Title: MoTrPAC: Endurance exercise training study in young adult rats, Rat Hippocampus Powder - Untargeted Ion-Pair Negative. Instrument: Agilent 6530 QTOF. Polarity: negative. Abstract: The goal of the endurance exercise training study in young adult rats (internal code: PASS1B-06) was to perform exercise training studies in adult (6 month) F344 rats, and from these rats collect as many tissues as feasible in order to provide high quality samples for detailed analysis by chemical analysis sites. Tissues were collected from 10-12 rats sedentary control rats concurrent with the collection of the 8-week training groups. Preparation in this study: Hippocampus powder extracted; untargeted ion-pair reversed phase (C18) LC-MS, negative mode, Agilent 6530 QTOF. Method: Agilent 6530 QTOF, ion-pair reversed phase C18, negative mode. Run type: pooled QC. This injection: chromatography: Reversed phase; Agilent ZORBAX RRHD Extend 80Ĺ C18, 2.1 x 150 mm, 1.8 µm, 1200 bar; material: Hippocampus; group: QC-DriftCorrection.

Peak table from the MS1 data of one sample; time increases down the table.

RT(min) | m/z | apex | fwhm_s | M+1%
1.61 | 901.027 | 1.4e3 | 15 | -
1.61 | 618.991 | 1.2e3 | 20 | -
1.63 | 1008.107 | 3.8e3 | 16 | 31
1.63 | 905.040 | 3.3e3 | 17 | -
1.63 | 764.023 | 3.1e3 | 16 | 25
1.63 | 466.014 | 2.9e3 | 15 | -
1.63 | 889.071 | 2.7e3 | 16 | -
1.63 | 748.052 | 2.4e3 | 19 | -
1.63 | 1106.077 | 2.3e3 | 15 | -
1.63 | 921.014 | 1.4e3 | 15 | 46
1.65 | 623.004 | 3.1e3 | 17 | -
1.65 | 1187.079 | 2.7e3 | 15 | -
1.65 | 1030.090 | 2.2e3 | 16 | 43
1.65 | 911.050 | 1.2e3 | 12 | -
1.66 | 383.097 | 3.5e3 | 8 | -
1.66 | 927.024 | 2.2e3 | 18 | -
1.66 | 1068.043 | 2.2e3 | 14 | -
1.66 | 1090.024 | 1.5e3 | 11 | -
1.66 | 1052.073 | 1.3e3 | 10 | -
1.66 | 801.978 | 1.3e3 | 12 | -
1.66 | 781.994 | 1.3e3 | 14 | -
1.66 | 384.085 | 1.2e3 | 9 | -
1.68 | 481.987 | 2.4e3 | 13 | -
1.68 | 786.006 | 1.8e3 | 12 | 30
1.68 | 942.993 | 1.5e3 | 8 | -
1.68 | 1062.024 | 1.4e3 | 19 | -
1.68 | 770.035 | 1.4e3 | 10 | -
1.68 | 1166.011 | 1.2e3 | 12 | -
1.70 | 644.987 | 1.8e3 | 10 | -
1.70 | 401.987 | 1.6e3 | 25 | -
1.70 | 400.985 | 1.5e3 | 17 | -
1.70 | 949.006 | 1.3e3 | 9 | -
1.70 | 1112.005 | 1.2e3 | 11 | -
1.71 | 243.063 | 2.6e3 | 10 | -
1.73 | 194.906 | 1.5e3 | 27 | -
1.75 | 319.983 | 1.3e3 | 13 | -
1.76 | 111.020 | 3.3e3 | 7 | -
1.76 | 415.031 | 1.3e3 | 6 | -
1.76 | 476.054 | 1.2e3 | 6 | -
1.76 | 490.011 | 1.2e3 | 10 | -
1.78 | 491.016 | 1.4e3 | 9 | -
1.78 | 573.018 | 1.3e3 | 12 | -
1.78 | 145.062 | 1.2e3 | 11 | -
1.80 | 148.044 | 4.1e3 | 9 | -
1.80 | 319.077 | 3.8e3 | 7 | -
1.80 | 375.135 | 2.4e3 | 9 | -
1.80 | 233.022 | 2.1e3 | 7 | -
1.80 | 470.038 | 2.0e3 | 10 | -
1.80 | 563.997 | 1.7e3 | 12 | -
1.80 | 387.029 | 1.6e3 | 10 | -
1.80 | 464.021 | 1.3e3 | 11 | -
1.81 | 230.047 | 3.8e3 | 8 | -
1.81 | 388.037 | 2.1e3 | 10 | -
1.81 | 477.065 | 1.9e3 | 6 | -
1.81 | 395.062 | 1.4e3 | 4 | -
1.81 | 559.069 | 1.4e3 | 6 | -
1.81 | 406.011 | 1.3e3 | 7 | -
1.81 | 583.972 | 1.3e3 | 6 | -
1.81 | 497.033 | 1.2e3 | 9 | -
1.83 | 488.012 | 2.2e3 | 10 | -
1.83 | 570.014 | 1.3e3 | 12 | -
1.83 | 496.959 | 1.2e3 | 8 | -
1.83 | 394.053 | 1.2e3 | 8 | -
1.85 | 306.033 | 2.4e3 | 9 | -
1.85 | 480.986 | 2.2e3 | 23 | -
1.85 | 1038.933 | 1.8e3 | 32 | -
1.85 | 646.000 | 1.3e3 | 8 | 57
1.86 | 141.017 | 4.4e3 | 11 | -
1.86 | 398.983 | 1.5e3 | 27 | -
1.86 | 663.971 | 1.3e3 | 7 | -
1.86 | 143.992 | 1.3e3 | 15 | -
1.86 | 481.995 | 1.2e3 | 6 | -
1.86 | 499.965 | 1.2e3 | 10 | -
1.88 | 621.007 | 1.2e3 | 5 | -
1.88 | 1051.939 | 1.2e3 | 11 | -
1.88 | 132.924 | 1.2e3 | 16 | -
1.88 | 554.973 | 1.2e3 | 8 | -
1.90 | 558.968 | 1.9e3 | 13 | -
1.90 | 482.981 | 1.4e3 | 16 | -
1.90 | 516.950 | 1.2e3 | 12 | -
1.91 | 556.972 | 2.7e3 | 22 | -
1.91 | 560.990 | 1.6e3 | 10 | -
1.93 | 562.987 | 1.9e3 | 18 | -
1.93 | 614.928 | 1.7e3 | 9 | -
1.93 | 574.951 | 1.5e3 | 14 | -
1.93 | 61.989 | 1.4e3 | 11 | -
1.93 | 674.934 | 1.2e3 | 5 | -
1.95 | 498.979 | 1.6e3 | 8 | -
1.95 | 456.996 | 1.5e3 | 13 | -
1.95 | 720.975 | 1.3e3 | 16 | -
1.96 | 634.946 | 1.2e3 | 5 | -
1.98 | 408.960 | 1.3e3 | 12 | -
1.98 | 678.956 | 1.2e3 | 7 | -
2.00 | 220.008 | 1.5e3 | 9 | -
2.00 | 315.002 | 1.5e3 | 9 | -
2.01 | 479.005 | 2.8e3 | 10 | -
2.01 | 234.957 | 2.4e3 | 10 | -
2.01 | 414.978 | 2.2e3 | 11 | -
2.01 | 572.976 | 2.0e3 | 4 | -
2.01 | 492.963 | 1.6e3 | 8 | -
2.01 | 539.008 | 1.6e3 | 7 | -
2.01 | 408.991 | 1.5e3 | 8 | -
2.01 | 738.962 | 1.2e3 | 7 | -
2.03 | 293.052 | 3.2e3 | 8 | -
2.03 | 220.009 | 2.0e3 | 10 | -
2.03 | 451.041 | 2.0e3 | 9 | -
2.03 | 321.019 | 1.9e3 | 10 | -
2.03 | 374.992 | 1.8e3 | 25 | -
2.03 | 250.972 | 1.8e3 | 14 | -
2.03 | 609.056 | 1.4e3 | 5 | -
2.03 | 375.053 | 1.3e3 | 7 | -
2.05 | 397.007 | 4.2e3 | 11 | -
2.05 | 474.969 | 2.6e3 | 19 | -
2.05 | 381.010 | 2.3e3 | 21 | -
2.05 | 375.021 | 2.1e3 | 11 | -
2.05 | 299.007 | 2.1e3 | 22 | -
2.05 | 234.975 | 2.0e3 | 29 | -
2.05 | 332.975 | 1.6e3 | 11 | -
2.05 | 545.015 | 1.4e3 | 22 | -
2.05 | 703.001 | 1.4e3 | 21 | -
2.05 | 510.944 | 1.3e3 | 6 | -
2.05 | 508.947 | 1.2e3 | 12 | -
2.05 | 627.016 | 1.2e3 | 21 | -
2.06 | 496.976 | 1.9e3 | 13 | -
2.06 | 490.967 | 1.8e3 | 11 | -
2.06 | 416.974 | 1.8e3 | 16 | -
2.06 | 422.998 | 1.6e3 | 8 | -
2.06 | 498.986 | 1.4e3 | 6 | -
2.06 | 654.958 | 1.4e3 | 11 | -
2.06 | 369.038 | 1.3e3 | 7 | -
2.08 | 539.001 | 2.0e3 | 26 | -
2.08 | 638.973 | 2.0e3 | 20 | -
2.08 | 592.943 | 1.4e3 | 11 | -
2.08 | 403.020 | 1.3e3 | 6 | -
2.10 | 463.013 | 2.8e3 | 21 | -
2.11 | 456.996 | 2.0e3 | 18 | -
2.13 | 420.058 | 2.0e3 | 12 | -
2.13 | 338.056 | 1.7e3 | 9 | -
2.13 | 338.084 | 1.4e3 | 5 | -
2.16 | 513.114 | 1.2e3 | 9 | -
2.18 | 250.951 | 1.6e3 | 8 | -
2.18 | 580.167 | 1.2e3 | 8 | -
2.20 | 480.201 | 2.4e3 | 7 | -
2.20 | 459.118 | 2.2e3 | 6 | -
2.20 | 530.185 | 2.1e3 | 8 | -
2.20 | 415.149 | 1.9e3 | 10 | -
2.20 | 497.152 | 1.8e3 | 9 | -
2.20 | 236.003 | 1.8e3 | 9 | -
2.20 | 536.205 | 1.5e3 | 7 | -
2.21 | 333.143 | 3.2e3 | 7 | -
2.21 | 491.133 | 2.5e3 | 10 | -
2.21 | 562.205 | 2.2e3 | 8 | -
2.21 | 383.129 | 2.2e3 | 8 | -
2.21 | 486.221 | 2.2e3 | 7 | -
2.21 | 568.224 | 1.5e3 | 8 | -
2.21 | 354.083 | 1.4e3 | 9 | -
2.21 | 427.101 | 1.3e3 | 8 | -
2.23 | 409.130 | 3.4e3 | 8 | -
2.23 | 458.104 | 1.6e3 | 15 | -
2.23 | 464.038 | 1.4e3 | 21 | -
2.23 | 573.131 | 1.3e3 | 6 | -
2.23 | 509.106 | 1.2e3 | 9 | -
2.26 | 552.060 | 2.1e3 | 29 | -
2.28 | 376.099 | 2.0e3 | 22 | -
2.28 | 710.047 | 1.2e3 | 13 | -
2.31 | 424.137 | 3.5e3 | 6 | -
2.31 | 470.056 | 2.6e3 | 25 | -
2.31 | 628.040 | 1.6e3 | 30 | -
2.31 | 395.096 | 1.5e3 | 5 | -
2.31 | 540.100 | 1.4e3 | 6 | -
2.31 | 483.054 | 1.3e3 | 5 | -
2.33 | 452.083 | 2.7e3 | 27 | -
2.33 | 534.084 | 2.5e3 | 14 | -
2.33 | 417.072 | 2.0e3 | 13 | -
2.33 | 388.053 | 1.6e3 | 26 | -
2.33 | 528.070 | 1.6e3 | 27 | -
2.33 | 446.114 | 1.3e3 | 6 | -
2.33 | 547.150 | 1.2e3 | 18 | -
2.35 | 325.065 | 4.6e3 | 17 | -
2.35 | 572.102 | 3.0e3 | 13 | -
2.35 | 541.129 | 2.5e3 | 20 | -
2.35 | 490.097 | 2.2e3 | 13 | -
2.35 | 611.172 | 1.8e3 | 13 | -
2.35 | 546.042 | 1.7e3 | 26 | -
2.35 | 605.159 | 1.7e3 | 21 | -
2.35 | 705.132 | 1.6e3 | 21 | -
2.35 | 539.129 | 1.6e3 | 19 | -
2.35 | 687.159 | 1.3e3 | 10 | -
2.35 | 543.130 | 1.2e3 | 11 | -
2.35 | 847.282 | 1.2e3 | 5 | -
2.36 | 512.227 | 4.5e3 | 9 | -
2.36 | 447.173 | 3.5e3 | 20 | -
2.36 | 132.924 | 2.8e3 | 19 | -
2.36 | 494.108 | 1.9e3 | 14 | -
2.36 | 645.170 | 1.9e3 | 10 | -
2.36 | 529.176 | 1.9e3 | 20 | -
2.36 | 649.192 | 1.9e3 | 12 | -
2.36 | 479.144 | 1.8e3 | 12 | -
2.36 | 694.205 | 1.8e3 | 10 | -
2.36 | 428.076 | 1.7e3 | 9 | -
